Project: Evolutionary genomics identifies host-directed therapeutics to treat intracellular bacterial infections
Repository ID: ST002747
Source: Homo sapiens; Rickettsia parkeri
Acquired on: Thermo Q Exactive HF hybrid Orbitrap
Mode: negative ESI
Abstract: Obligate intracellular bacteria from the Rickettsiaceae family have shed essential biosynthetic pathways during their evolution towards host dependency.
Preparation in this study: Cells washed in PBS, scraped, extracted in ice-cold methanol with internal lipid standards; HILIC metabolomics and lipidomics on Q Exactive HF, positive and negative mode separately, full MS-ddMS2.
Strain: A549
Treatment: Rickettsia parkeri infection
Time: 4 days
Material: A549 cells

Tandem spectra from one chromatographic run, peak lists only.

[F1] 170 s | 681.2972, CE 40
59.0126   394 | 148.0084   303 | 301.8026   480 | 311.6799   320 | 681.2943   999

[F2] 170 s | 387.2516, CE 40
59.0125   280 | 275.7719   29 | 301.8015   35 | 305.2485   999 | 305.2793   20 | 387.2530   254

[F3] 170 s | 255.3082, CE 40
255.1689   10 | 255.2326   999

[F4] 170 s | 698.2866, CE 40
61.9871   999 | 89.3810   75 | 625.5649   75

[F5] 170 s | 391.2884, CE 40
59.0125   999 | 61.9872   37 | 331.2683   22

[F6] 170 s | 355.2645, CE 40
61.9871   601 | 99.9247   556 | 116.9272   878 | 128.9868   246 | 301.7709   556 | 301.8112   558 | 355.2639   999

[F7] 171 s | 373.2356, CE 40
59.0127   100 | 117.8704   52 | 168.0522   61 | 301.7842   85 | 305.2483   999 | 373.2370   374

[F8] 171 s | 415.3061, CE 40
59.0125   999 | 93.9168   120 | 301.7807   206 | 341.9898   129 | 343.1187   129 | 382.9754   154

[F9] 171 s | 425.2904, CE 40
71.0975   457 | 96.9592   912 | 254.8064   480 | 269.2815   427 | 301.8086   999 | 353.7097   528

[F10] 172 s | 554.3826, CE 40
61.9870   62 | 78.9579   507 | 168.0414   92 | 183.2162   61 | 187.8575   58 | 405.2803   87 | 494.3616   999

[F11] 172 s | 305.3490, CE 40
59.0125   999 | 261.2588   380 | 287.2385   145 | 301.7986   309

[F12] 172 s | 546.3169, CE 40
61.9871   71 | 78.9578   755 | 140.0108   184 | 196.0374   204 | 210.2032   64 | 265.7221   68 | 267.2687   246 | 301.7854   134 | 382.2685   78 | 464.3149   999 | 519.0059   71

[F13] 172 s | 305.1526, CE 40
59.0125   999 | 83.0489   118 | 233.2269   103 | 261.2585   404 | 287.2381   177

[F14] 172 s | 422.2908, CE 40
301.7807   829 | 318.1560   835 | 353.0170   808 | 357.8659   993 | 377.0865   999

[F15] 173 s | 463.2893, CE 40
59.0128   261 | 96.9589   999 | 122.8686   57 | 187.9114   64 | 255.2868   55 | 269.9326   59 | 300.9710   54 | 301.8099   87 | 364.2539   60 | 440.7568   55 | 463.2899   558

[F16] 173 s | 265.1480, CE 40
85.2660   31 | 91.2686   31 | 96.9590   999 | 160.9365   33 | 199.5526   28 | 215.5147   37 | 242.3168   31 | 265.1479   868

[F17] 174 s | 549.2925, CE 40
61.9873   751 | 78.9580   999 | 81.9885   232 | 121.1263   278 | 196.0381   473 | 267.2697   370 | 301.7967   719 | 373.1656   281 | 464.3159   789 | 474.5205   275 | 549.2952   467

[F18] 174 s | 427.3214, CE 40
172.9052   49 | 301.7807   145 | 409.3067   52 | 427.3214   999

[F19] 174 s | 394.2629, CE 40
59.0127   152 | 61.9871   999 | 86.0283   110 | 183.9477   100 | 301.7778   175 | 367.6818   129

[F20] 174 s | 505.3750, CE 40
53.0672   240 | 59.0126   999 | 91.9637   218 | 301.7746   275 | 301.8083   383

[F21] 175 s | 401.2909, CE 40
50.0224   488 | 84.0148   546 | 110.0621   592 | 301.7822   999 | 352.9708   719

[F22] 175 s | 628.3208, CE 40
78.9579   698 | 104.0236   312 | 154.0151   329 | 168.8421   296 | 352.8690   317 | 464.3169   999 | 539.7855   334

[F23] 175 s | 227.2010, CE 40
56.3444   61 | 69.8697   64 | 96.1501   51 | 124.5519   71 | 195.5357   52 | 227.2012   999

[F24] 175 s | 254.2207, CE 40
86.0281   77 | 138.1605   78 | 144.8108   63 | 254.2200   999

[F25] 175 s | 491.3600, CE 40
125.8807   677 | 136.0854   619 | 301.7998   999 | 466.0452   697

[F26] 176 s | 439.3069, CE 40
59.0127   999 | 101.1261   228 | 127.8730   247 | 301.8006   626 | 303.2380   280

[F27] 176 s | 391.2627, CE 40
59.0125   999 | 301.8027   20 | 331.2653   21

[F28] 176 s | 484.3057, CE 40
61.9704   166 | 125.1501   132 | 239.2654   151 | 301.7897   428 | 312.2906   999 | 453.1346   171

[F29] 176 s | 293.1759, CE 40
67.9993   52 | 68.0084   51 | 71.0128   89 | 96.9587   272 | 136.0879   255 | 170.8547   49 | 177.0910   84 | 192.1151   236 | 193.1594   545 | 220.1465   384 | 221.1539   999 | 236.1049   610 | 249.1851   224 | 274.8788   96 | 293.1776   649

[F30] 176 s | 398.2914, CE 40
77.0290   435 | 301.7888   999

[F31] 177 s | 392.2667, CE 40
59.0126   999 | 60.0161   97 | 86.1194   34 | 121.8392   41 | 161.0410   40 | 256.0768   38 | 301.7915   69

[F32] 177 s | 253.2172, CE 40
79.0067   14 | 253.2172   999

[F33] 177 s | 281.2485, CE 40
281.1771   7 | 281.2485   999 | 281.3407   6

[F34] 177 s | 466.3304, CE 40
59.0124   33 | 61.9869   28 | 78.9578   929 | 89.0610   24 | 140.0106   265 | 301.7799   66 | 374.3541   30 | 405.2767   156 | 466.3299   999

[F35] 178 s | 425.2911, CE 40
51.9161   696 | 60.0037   588 | 170.0101   855 | 301.7762   999

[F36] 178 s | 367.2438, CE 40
89.1182   507 | 99.9809   481 | 231.7852   562 | 274.3375   452 | 301.7944   999

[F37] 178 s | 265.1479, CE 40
96.9587   999 | 150.6311   31 | 168.5978   32 | 176.5447   34 | 265.1479   975

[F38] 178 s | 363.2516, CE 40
59.0125   179 | 153.9903   29 | 281.2484   999 | 301.7906   37 | 363.2514   294

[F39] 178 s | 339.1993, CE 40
85.0813   50 | 183.0107   446 | 215.2427   64 | 301.7860   203 | 339.2001   999

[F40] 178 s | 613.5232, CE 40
68.0388   53 | 169.9781   59 | 250.3130   61 | 281.2486   999 | 301.7776   92 | 301.8152   117 | 333.0526   62

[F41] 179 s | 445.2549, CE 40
59.0126   659 | 141.0163   304 | 238.2648   109 | 281.2485   999 | 301.8009   236 | 363.2504   821

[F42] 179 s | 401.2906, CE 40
58.6506   431 | 77.0379   424 | 77.6335   554 | 92.8197   445 | 116.2599   536 | 117.3285   459 | 161.0866   554 | 301.7879   999

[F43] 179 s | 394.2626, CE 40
61.9870   999 | 84.3564   70 | 89.2102   74 | 95.3498   65 | 113.1104   70 | 244.4539   67 | 366.7906   77

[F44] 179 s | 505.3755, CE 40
59.0126   999 | 78.9580   130 | 136.8482   80 | 213.8187   98 | 262.2875   101 | 301.7986   150

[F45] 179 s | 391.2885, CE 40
59.0125   999 | 331.2672   22

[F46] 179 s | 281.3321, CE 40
281.1740   9 | 281.2484   999 | 281.3448   6

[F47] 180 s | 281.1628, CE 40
281.2484   999 | 281.3224   10

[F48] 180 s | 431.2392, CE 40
59.0126   225 | 68.9559   128 | 82.0202   135 | 84.8971   138 | 127.0001   322 | 157.9035   150 | 263.1014   130 | 281.2484   999 | 301.7845   160 | 349.2369   701 | 363.2508   265

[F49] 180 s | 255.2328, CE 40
154.9465   7 | 255.2327   999

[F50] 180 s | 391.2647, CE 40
59.0125   999

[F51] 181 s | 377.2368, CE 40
55.7608   64 | 60.5808   84 | 281.2485   999 | 301.7770   128 | 301.8092   75

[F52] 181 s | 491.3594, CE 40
78.9579   628 | 109.0745   533 | 178.0920   514 | 301.7862   999

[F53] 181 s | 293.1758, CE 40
56.0086   23 | 59.0124   49 | 71.0125   79 | 79.9564   29 | 96.9588   196 | 103.0909   24 | 105.9862   25 | 136.0882   256 | 161.0886   24 | 177.0914   73 | 192.1146   246 | 193.1589   533 | 205.1224   64 | 220.1463   524 | 221.1543   999 | 236.1050   768 | 249.1855   204 | 293.1775   639

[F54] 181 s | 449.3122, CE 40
61.9873   422 | 71.0297   326 | 162.8015   343 | 301.7811   999 | 366.3302   387

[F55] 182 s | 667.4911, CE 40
59.0127   121 | 281.2486   999 | 301.7917   113 | 363.2521   485 | 427.5125   72 | 585.4880   356

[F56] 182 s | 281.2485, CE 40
281.2484   999 | 281.3232   9

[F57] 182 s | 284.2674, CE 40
55.1385   19 | 56.2845   19 | 57.4085   17 | 70.1154   20 | 70.5868   19 | 120.3203   20 | 148.1593   21 | 275.5591   22 | 284.2667   999

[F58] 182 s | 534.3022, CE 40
164.1768   65 | 301.7914   92 | 312.2906   999 | 312.3279   92 | 334.9667   59 | 344.2560   70 | 361.7224   70 | 370.1393   66 | 486.5360   80

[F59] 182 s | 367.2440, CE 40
61.9872   999 | 77.9916   225 | 162.1857   243 | 175.8795   239 | 279.0056   273 | 301.7989   386

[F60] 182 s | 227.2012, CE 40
98.0848   63 | 100.4745   56 | 113.2385   54 | 161.5518   59 | 227.2012   999

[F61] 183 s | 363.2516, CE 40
59.0125   157 | 281.2485   999 | 301.8055   46 | 363.2513   281

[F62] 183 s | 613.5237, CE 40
53.9112   24 | 93.1111   27 | 281.2484   999 | 301.7977   33 | 500.0124   29

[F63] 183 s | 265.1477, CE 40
79.9558   31 | 96.9589   999 | 129.8595   27 | 265.1479   822

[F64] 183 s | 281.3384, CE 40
281.1544   7 | 281.2484   999 | 281.3208   9

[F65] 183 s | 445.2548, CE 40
56.0441   126 | 59.0126   625 | 64.0608   149 | 141.0161   233 | 146.8885   134 | 179.1506   127 | 217.0662   133 | 281.2479   999 | 301.7749   180 | 301.8068   236 | 331.2684   202 | 363.2504   859

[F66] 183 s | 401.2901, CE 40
75.7733   339 | 95.8496   381 | 121.6271   341 | 164.3107   346 | 186.3490   322 | 237.9632   355 | 264.2419   380 | 301.7833   999

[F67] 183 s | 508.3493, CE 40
58.9370   206 | 61.9872   999 | 76.0473   205 | 144.0231   227 | 301.7884   364 | 322.7915   270 | 423.6682   236

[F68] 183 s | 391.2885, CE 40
59.0125   999 | 301.7972   21 | 331.2663   21

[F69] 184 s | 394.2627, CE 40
50.6575   61 | 61.9871   999 | 63.2678   72 | 90.7557   62 | 134.6780   77 | 215.6440   77 | 238.3155   79 | 301.7733   155 | 360.7815   86

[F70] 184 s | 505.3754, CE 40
59.0126   999 | 83.0197   86 | 96.0053   91 | 260.2105   98 | 266.9592   81 | 267.7911   100 | 301.7957   89 | 316.3305   86 | 445.3519   122

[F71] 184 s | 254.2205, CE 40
54.8504   86 | 254.2205   999

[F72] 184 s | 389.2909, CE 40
59.0126   999 | 63.0035   280 | 112.9417   255 | 301.7791   475 | 301.8151   371 | 339.3452   276

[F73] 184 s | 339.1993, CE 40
101.0706   53 | 183.0110   380 | 301.7789   132 | 301.8180   104 | 339.1997   999

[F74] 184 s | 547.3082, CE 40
96.9589   999 | 130.1654   31 | 149.0491   29 | 190.0206   28 | 261.2123   35 | 296.9665   31 | 301.7898   42 | 435.7200   31 | 465.3043   862 | 467.0022   31 | 547.3094   48
